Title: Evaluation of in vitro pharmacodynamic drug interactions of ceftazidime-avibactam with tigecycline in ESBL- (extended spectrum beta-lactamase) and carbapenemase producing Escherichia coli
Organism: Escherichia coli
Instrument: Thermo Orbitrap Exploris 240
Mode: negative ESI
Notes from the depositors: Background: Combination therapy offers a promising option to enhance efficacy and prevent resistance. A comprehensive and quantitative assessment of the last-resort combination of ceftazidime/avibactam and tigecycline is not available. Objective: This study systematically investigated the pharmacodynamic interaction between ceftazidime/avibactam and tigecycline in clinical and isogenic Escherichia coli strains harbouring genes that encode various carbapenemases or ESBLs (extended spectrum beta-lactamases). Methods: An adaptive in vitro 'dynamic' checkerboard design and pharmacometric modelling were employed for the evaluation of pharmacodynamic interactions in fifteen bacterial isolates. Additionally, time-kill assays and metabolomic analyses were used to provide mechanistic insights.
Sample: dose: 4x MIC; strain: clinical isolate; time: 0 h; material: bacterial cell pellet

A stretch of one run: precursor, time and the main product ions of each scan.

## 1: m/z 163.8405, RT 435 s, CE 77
163.841 100
121.994 1
118.835 1

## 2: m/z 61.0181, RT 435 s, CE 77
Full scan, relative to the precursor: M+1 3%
61.018 100
60.993 1

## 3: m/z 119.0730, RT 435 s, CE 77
119.073 100
89.035 1
76.970 2
72.064 1

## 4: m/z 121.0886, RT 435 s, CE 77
121.089 100
100.132 2
48.980 1

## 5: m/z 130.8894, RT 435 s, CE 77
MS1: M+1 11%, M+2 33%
130.889 100
124.942 1
100.063 1

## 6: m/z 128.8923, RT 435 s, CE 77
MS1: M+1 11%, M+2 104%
128.892 100
75.989 1

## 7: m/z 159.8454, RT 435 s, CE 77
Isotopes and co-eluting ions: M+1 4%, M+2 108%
159.845 98
113.899 6
100.878 6
61.988 100
59.058 6
58.030 13

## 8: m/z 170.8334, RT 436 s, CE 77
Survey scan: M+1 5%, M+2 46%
170.834 100
166.898 1
125.842 1

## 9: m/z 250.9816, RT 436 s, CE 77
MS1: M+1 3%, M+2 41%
196.995 85
189.032 35
178.985 100
169.969 59
167.973 49
131.867 52
109.139 38
53.018 31

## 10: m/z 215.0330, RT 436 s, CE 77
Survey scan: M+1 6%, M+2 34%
199.080 11
197.027 12
195.031 16
119.072 12
112.923 100
58.945 10

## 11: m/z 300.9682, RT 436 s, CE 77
300.972 6
282.958 100
94.925 6
92.928 7

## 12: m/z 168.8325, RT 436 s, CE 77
168.836 100

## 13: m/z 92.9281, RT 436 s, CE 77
92.928 100
64.007 4
44.919 3
40.036 3

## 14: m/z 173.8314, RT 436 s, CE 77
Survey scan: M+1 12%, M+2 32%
173.832 100
155.947 40
115.208 10
78.245 11
72.863 11
64.748 11
50.920 10

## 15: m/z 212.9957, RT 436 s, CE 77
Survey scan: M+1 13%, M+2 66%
212.996 100
195.029 13
121.954 3
119.073 5
110.926 43
81.101 3
63.950 3

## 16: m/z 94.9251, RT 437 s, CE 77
94.925 100
76.970 14
45.033 5

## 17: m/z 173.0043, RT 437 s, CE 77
167.200 7
157.899 6
154.948 100
76.970 24

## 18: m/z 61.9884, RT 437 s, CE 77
61.988 100
45.994 6

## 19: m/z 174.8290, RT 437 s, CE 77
174.829 100
156.944 2
78.959 2
56.409 1
46.387 1

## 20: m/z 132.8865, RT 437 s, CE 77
132.887 100
129.895 1
115.004 1
71.014 2
69.914 1
57.035 2

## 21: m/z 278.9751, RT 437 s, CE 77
241.002 100
147.091 85
120.850 85
109.890 89
55.966 80

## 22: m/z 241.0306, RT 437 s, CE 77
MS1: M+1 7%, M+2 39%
179.813 43
140.914 40
61.988 61
59.014 100
58.897 40

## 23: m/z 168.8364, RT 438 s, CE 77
168.836 100
126.904 1
113.155 1
79.951 1

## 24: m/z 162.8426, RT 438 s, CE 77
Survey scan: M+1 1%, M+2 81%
162.841 100

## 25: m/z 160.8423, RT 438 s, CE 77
160.842 100
124.903 1
83.970 1
76.064 1

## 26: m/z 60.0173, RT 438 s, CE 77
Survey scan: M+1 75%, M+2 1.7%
60.017 100

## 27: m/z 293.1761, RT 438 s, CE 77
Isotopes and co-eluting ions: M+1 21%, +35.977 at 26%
274.881 5
236.106 55
221.155 100
220.147 52
218.095 2
193.161 3
192.116 7
71.014 6

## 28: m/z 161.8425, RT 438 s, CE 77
161.842 100
149.068 7
64.945 8
61.988 9

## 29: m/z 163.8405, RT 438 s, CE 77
163.841 100
67.959 1

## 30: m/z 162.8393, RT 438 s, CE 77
162.841 100
120.161 1
116.393 1
67.509 1
65.705 1
63.574 1
62.126 1
42.322 1

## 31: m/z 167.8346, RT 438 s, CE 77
167.835 100
164.198 2
132.868 12
40.019 2

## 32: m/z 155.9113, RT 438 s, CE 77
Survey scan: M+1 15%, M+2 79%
155.911 34
61.988 100
45.994 4

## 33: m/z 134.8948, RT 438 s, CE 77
134.895 100
127.011 1
99.926 14

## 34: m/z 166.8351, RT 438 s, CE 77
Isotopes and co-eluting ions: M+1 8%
166.836 100
148.973 9
76.970 6

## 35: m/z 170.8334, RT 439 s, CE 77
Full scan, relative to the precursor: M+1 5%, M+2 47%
170.834 100
128.901 1
56.914 1

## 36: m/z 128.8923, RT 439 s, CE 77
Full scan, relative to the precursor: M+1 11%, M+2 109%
128.892 100
128.860 1

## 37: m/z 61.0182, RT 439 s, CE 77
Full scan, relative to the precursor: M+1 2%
61.018 100
50.053 1

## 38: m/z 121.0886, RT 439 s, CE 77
121.089 100
109.506 2
58.649 2
51.852 2
41.996 2
41.792 2

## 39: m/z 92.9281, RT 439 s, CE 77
92.928 100
65.014 2
56.612 3
52.392 3

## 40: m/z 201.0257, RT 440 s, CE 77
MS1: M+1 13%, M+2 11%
201.027 6
157.036 5
120.834 3
59.014 100
46.056 3

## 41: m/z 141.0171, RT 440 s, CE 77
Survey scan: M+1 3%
125.456 3
90.501 3
88.893 3
87.670 3
82.461 3
61.698 3
59.014 100
58.163 4
43.991 3

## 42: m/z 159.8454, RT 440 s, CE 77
159.846 38
78.096 6
61.988 100

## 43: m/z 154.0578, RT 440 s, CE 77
121.711 3
59.768 3
50.340 3
49.444 3
48.000 100
47.538 3
45.486 3
44.179 4

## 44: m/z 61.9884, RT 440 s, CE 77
61.988 100
45.994 6

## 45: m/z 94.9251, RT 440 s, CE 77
94.925 100
84.946 5
76.970 15

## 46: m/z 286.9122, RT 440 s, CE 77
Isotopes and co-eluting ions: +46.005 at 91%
279.017 10
232.925 100
214.915 31
211.890 12
160.800 10
154.949 13

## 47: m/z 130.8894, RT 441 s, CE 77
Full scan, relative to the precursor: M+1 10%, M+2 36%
130.915 1
130.889 100
130.856 1

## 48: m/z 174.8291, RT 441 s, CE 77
174.829 100
156.945 8
107.110 5
76.082 4
63.954 4

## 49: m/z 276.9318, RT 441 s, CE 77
276.932 56
258.921 100
241.822 12
240.912 14
214.915 19

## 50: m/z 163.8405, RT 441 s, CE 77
163.841 100
125.685 2
82.269 2
69.113 2
60.806 2

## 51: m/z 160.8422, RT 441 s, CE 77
160.842 100
130.823 2
110.006 2
92.004 2

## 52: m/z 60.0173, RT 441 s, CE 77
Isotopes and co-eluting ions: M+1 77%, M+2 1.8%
60.017 100

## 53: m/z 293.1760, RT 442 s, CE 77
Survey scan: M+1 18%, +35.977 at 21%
284.955 4
274.882 14
236.106 58
232.923 6
221.155 100
220.147 56
192.116 7
183.012 5
71.014 7

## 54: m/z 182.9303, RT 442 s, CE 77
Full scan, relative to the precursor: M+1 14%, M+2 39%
182.931 21
115.012 6
71.878 6
61.988 100

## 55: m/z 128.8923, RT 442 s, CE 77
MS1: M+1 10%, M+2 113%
128.892 100
128.872 1
128.868 1

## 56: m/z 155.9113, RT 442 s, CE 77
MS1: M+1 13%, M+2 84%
155.911 33
61.988 100
45.994 4

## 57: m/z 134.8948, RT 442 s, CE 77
134.895 100
99.926 13
45.058 2

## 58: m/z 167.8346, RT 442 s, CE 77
167.835 100
132.868 13
112.246 8
109.269 10
107.219 10
70.815 9
57.120 9
56.820 10

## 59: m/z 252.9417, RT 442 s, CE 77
198.955 100
152.856 23
72.018 23

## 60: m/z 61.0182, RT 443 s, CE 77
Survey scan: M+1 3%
61.018 100

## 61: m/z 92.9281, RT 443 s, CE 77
92.928 100

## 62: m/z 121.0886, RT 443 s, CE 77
121.089 100
61.556 3
51.981 2
41.232 3

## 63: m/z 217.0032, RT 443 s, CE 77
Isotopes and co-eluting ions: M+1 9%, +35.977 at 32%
174.993 24
138.225 7
126.473 9
118.159 8
94.468 8
93.779 8
59.014 100

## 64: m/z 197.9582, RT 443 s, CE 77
197.959 21
162.839 100
160.843 40

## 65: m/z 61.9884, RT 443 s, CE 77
61.988 100
45.994 7

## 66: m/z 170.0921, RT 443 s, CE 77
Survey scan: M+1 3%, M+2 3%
170.092 69
153.065 100
134.865 30
72.009 37

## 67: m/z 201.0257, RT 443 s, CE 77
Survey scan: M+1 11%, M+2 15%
201.025 8
157.036 8
156.116 5
82.906 5
79.910 5
59.014 100

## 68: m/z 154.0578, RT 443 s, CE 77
124.314 4
109.947 5
90.557 4
84.547 5
48.000 100

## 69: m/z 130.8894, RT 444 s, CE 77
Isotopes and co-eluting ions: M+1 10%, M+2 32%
130.889 100
87.045 1

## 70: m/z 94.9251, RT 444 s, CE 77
94.925 100
76.970 11

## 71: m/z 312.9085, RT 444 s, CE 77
276.932 42
258.921 100
240.910 8
214.916 9
196.902 10
140.112 8

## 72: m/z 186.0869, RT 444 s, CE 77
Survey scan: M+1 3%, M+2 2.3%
186.087 100
169.060 89
125.071 74
99.055 28
72.009 38

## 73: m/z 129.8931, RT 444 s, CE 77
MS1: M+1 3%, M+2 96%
129.893 100
65.207 4
58.083 4
44.660 4
43.567 4

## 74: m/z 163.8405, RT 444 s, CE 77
163.840 100
82.880 2
73.067 2
58.022 2

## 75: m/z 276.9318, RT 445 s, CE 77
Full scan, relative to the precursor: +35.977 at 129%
276.932 49
258.921 100
240.913 16
214.915 35

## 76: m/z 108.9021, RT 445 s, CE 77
108.902 100
85.313 29
47.645 31

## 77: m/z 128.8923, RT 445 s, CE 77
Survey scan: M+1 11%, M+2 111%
129.056 1
128.892 100

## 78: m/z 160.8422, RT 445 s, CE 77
160.842 100
102.219 2
67.217 2
48.337 2
47.466 2

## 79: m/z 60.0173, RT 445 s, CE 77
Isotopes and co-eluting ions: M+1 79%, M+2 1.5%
60.017 100

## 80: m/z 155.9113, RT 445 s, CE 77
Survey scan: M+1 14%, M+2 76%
155.912 41
78.041 2
67.010 2
61.988 100
49.996 3
45.993 3

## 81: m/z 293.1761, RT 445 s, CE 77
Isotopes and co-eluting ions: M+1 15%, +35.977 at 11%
274.880 17
252.179 5
236.106 60
221.155 100
220.147 47
192.115 8
163.964 5
84.038 6
71.014 9

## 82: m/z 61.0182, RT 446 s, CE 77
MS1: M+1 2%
61.018 100

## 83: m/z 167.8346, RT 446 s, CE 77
167.835 100
133.126 6
132.868 15
127.836 6
97.996 5
49.039 5

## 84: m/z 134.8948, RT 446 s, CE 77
134.895 100
99.926 15
92.026 3
42.040 2

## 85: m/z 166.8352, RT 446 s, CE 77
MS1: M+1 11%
166.836 100
148.974 16
110.356 5
109.566 5
107.637 7
65.199 6
55.344 6
53.644 5
41.079 7

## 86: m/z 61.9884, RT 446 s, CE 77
61.988 100
45.994 7

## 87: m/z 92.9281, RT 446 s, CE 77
92.928 100

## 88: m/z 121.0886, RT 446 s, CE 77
121.089 100
100.926 3
76.040 3
59.062 3

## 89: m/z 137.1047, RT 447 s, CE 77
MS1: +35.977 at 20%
137.105 100
99.926 14
94.080 5
93.035 10

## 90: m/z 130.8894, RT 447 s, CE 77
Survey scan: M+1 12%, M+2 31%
130.889 100
87.045 3
85.066 1

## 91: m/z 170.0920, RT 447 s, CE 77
170.092 60
153.065 100
134.866 39
72.009 55
42.057 16
